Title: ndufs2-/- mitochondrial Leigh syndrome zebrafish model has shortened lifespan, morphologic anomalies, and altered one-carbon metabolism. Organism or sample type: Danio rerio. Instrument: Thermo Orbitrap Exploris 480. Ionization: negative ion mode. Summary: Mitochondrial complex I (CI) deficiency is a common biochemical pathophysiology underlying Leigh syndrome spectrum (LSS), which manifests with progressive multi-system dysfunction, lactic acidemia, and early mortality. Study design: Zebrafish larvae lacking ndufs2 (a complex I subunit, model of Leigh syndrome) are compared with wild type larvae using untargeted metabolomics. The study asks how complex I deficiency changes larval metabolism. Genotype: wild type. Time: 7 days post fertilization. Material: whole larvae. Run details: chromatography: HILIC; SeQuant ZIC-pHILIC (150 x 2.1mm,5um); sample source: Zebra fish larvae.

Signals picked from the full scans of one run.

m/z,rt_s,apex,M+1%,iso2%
765.529,135,2.0e5,-,-
394.282,135,2.0e5,-,-
882.523,135,1.9e5,-,-
597.305,135,1.7e5,-,-
858.523,135,1.6e5,-,-
301.197,135,1.4e5,-,-
231.088,135,1.3e5,-,-
171.012,137,1.0e6,-,-
114.937,137,6.6e5,-,-
164.900,137,2.0e5,-,-
290.107,137,1.4e5,-,-
255.088,138,2.8e5,-,-
199.007,138,1.2e5,-,-
162.903,140,3.1e5,-,-
788.526,140,1.6e5,-,-
544.846,140,1.5e5,-,-
262.076,140,1.2e5,-,-
130.059,140,1.2e5,-,-
558.334,141,3.6e5,-,-
367.244,141,2.6e5,-,-
524.313,141,2.0e5,-,-
147.030,141,1.3e5,-,-
167.072,141,1.2e5,-,-
395.275,142,3.2e5,-,-
738.510,142,2.2e5,-,-
326.271,142,1.8e5,-,-
719.467,142,1.7e5,-,-
308.187,142,1.5e5,-,-
168.990,142,1.5e5,-,-
336.170,142,1.5e5,-,-
849.579,142,1.4e5,-,-
510.884,142,1.1e5,-,-
93.010,144,1.1e6,-,-
96.970,144,1.0e6,-,-
128.012,144,2.0e5,-,-
247.113,144,1.9e5,-,-
117.020,145,9.3e5,-,-
744.520,145,4.1e5,-,-
887.558,145,2.7e5,-,-
174.086,145,1.9e5,-,-
786.531,145,1.9e5,-,-
761.519,145,1.6e5,-,-
278.107,145,1.6e5,-,-
809.519,145,1.6e5,-,-
209.069,145,1.3e5,-,-
228.161,145,1.2e5,-,-
763.513,147,5.8e5,-,-
277.060,147,4.4e5,-,-
98.967,147,3.9e5,-,-
207.067,147,3.6e5,-,-
197.155,147,3.0e5,-,-
790.561,147,1.9e5,-,-
463.266,147,1.6e5,-,-
279.057,147,1.5e5,-,-
873.578,147,1.5e5,-,-
767.544,147,1.4e5,-,-
253.075,148,1.9e5,-,-
92.928,148,1.3e5,-,-
821.577,150,1.7e5,-,-
460.764,150,1.4e5,-,-
542.253,150,1.4e5,-,-
319.232,150,1.4e5,-,-
185.028,150,1.3e5,-,-
462.760,151,1.5e5,-,-
114.937,152,1.3e6,-,-
883.536,152,7.4e5,52,-
788.547,152,4.5e5,-,-
760.515,152,3.5e5,-,-
748.531,152,3.4e5,-,-
764.526,152,3.3e5,-,-
206.050,152,2.5e5,-,-
866.558,152,2.5e5,-,-
554.243,152,2.4e5,-,-
722.515,152,2.2e5,-,-
720.499,152,2.0e5,-,-
506.890,152,1.9e5,-,-
598.316,152,1.7e5,-,-
465.299,152,1.5e5,-,-
187.025,152,1.5e5,-,-
797.549,152,1.4e5,-,-
880.511,152,1.3e5,-,-
133.992,152,1.3e5,-,-
152.996,152,1.2e5,-,-
239.060,152,1.1e5,-,-
762.510,154,1.6e6,-,-
885.552,154,1.4e6,61,-
746.515,154,1.2e6,-,-
791.544,154,8.0e5,-,-
840.533,154,5.5e5,50,27
909.551,154,5.5e5,56,-
623.344,154,4.5e5,-,-
600.325,154,4.2e5,-,-
820.573,154,4.1e5,-,-
881.520,154,3.9e5,-,-
538.269,154,3.8e5,-,-
187.062,154,3.3e5,-,-
88.004,154,3.3e5,-,-
766.541,154,3.0e5,-,-
875.594,154,3.0e5,-,-
857.520,154,3.0e5,-,-
203.093,154,2.4e5,-,-
811.534,154,1.9e5,-,-
832.515,154,1.6e5,-,-
764.516,154,1.3e5,-,-
238.109,154,1.3e5,-,-
962.632,154,1.2e5,-,-
137.941,155,1.8e6,-,-
116.929,155,1.3e6,-,-
242.050,155,1.0e6,-,-
166.051,155,7.2e5,-,-
593.373,155,2.2e5,-,-
242.148,155,1.4e5,-,-
267.144,155,1.2e5,-,-
492.311,155,1.2e5,-,-
452.289,155,1.2e5,-,-
162.894,155,1.2e5,-,-
199.171,157,2.6e5,-,-
158.871,157,1.5e5,-,-
213.114,157,1.3e5,-,-
116.935,158,7.6e5,-,-
462.258,158,2.7e5,-,-
789.550,158,2.0e5,-,-
166.063,158,1.4e5,-,-
400.152,160,1.4e5,-,-
114.937,161,1.6e6,-,-
149.905,161,2.3e5,-,-
170.083,162,2.6e5,-,-
226.997,162,1.3e5,-,-
164.036,162,1.1e5,-,-
130.931,164,2.7e5,-,-
126.905,164,1.8e5,-,-
277.109,164,1.6e5,-,-
775.550,164,1.4e5,-,-
160.869,164,1.4e5,-,-
83.025,164,1.3e5,-,-
89.025,165,2.0e6,-,-
261.128,165,2.8e5,-,-
123.902,165,1.6e5,-,-
165.023,165,1.5e5,-,-
141.020,165,1.2e5,-,-
220.029,167,8.3e5,-,-
227.129,167,4.9e5,-,-
308.187,167,1.5e5,-,-
213.186,167,1.4e5,-,-
250.076,167,1.3e5,-,-
114.020,167,1.3e5,-,-
238.997,168,1.2e6,-,-
228.034,168,8.0e5,-,-
241.073,168,4.3e5,-,-
454.286,168,2.8e5,-,-
158.912,168,2.5e5,-,-
510.238,168,2.3e5,-,-
149.025,168,2.1e5,-,-
257.240,168,2.1e5,-,-
274.057,168,2.1e5,-,-
249.079,168,2.0e5,-,-
348.160,168,2.0e5,-,-
193.051,168,1.5e5,-,-
245.104,168,1.4e5,-,-
173.082,170,1.9e6,-,-
154.948,170,5.5e5,-,-
135.045,171,1.3e6,-,-
85.030,171,3.9e5,-,-
240.994,171,3.5e5,-,-
139.938,171,3.1e5,-,-
170.997,171,2.1e5,-,-
247.029,171,2.0e5,-,-
178.074,171,1.9e5,-,-
239.060,171,1.4e5,-,-
239.141,171,1.4e5,-,-
319.232,171,1.2e5,-,-
846.625,171,1.2e5,-,-
790.541,173,1.8e6,-,-
273.054,173,1.6e6,-,-
175.062,173,8.9e5,-,-
326.188,173,7.0e5,-,-
747.518,173,5.5e5,-,-
215.093,173,3.8e5,-,-
775.563,173,3.4e5,-,-
257.991,173,3.2e5,-,-
792.547,173,2.6e5,-,-
321.041,173,2.0e5,-,-
147.067,173,1.9e5,-,-
572.300,173,1.9e5,-,-
179.035,173,1.8e5,-,-
92.726,173,1.8e5,-,-
181.087,173,1.8e5,-,-
863.566,173,1.8e5,-,-
474.926,173,1.8e5,-,-
210.041,173,1.8e5,-,-
472.929,173,1.7e5,-,-
603.279,173,1.6e5,-,-
455.252,173,1.6e5,-,-
329.249,173,1.6e5,-,-
493.245,173,1.5e5,-,-
582.259,173,1.5e5,-,-
100.004,173,1.5e5,-,-
115.077,173,1.5e5,-,-
767.545,173,1.5e5,-,-
226.777,173,1.3e5,-,-
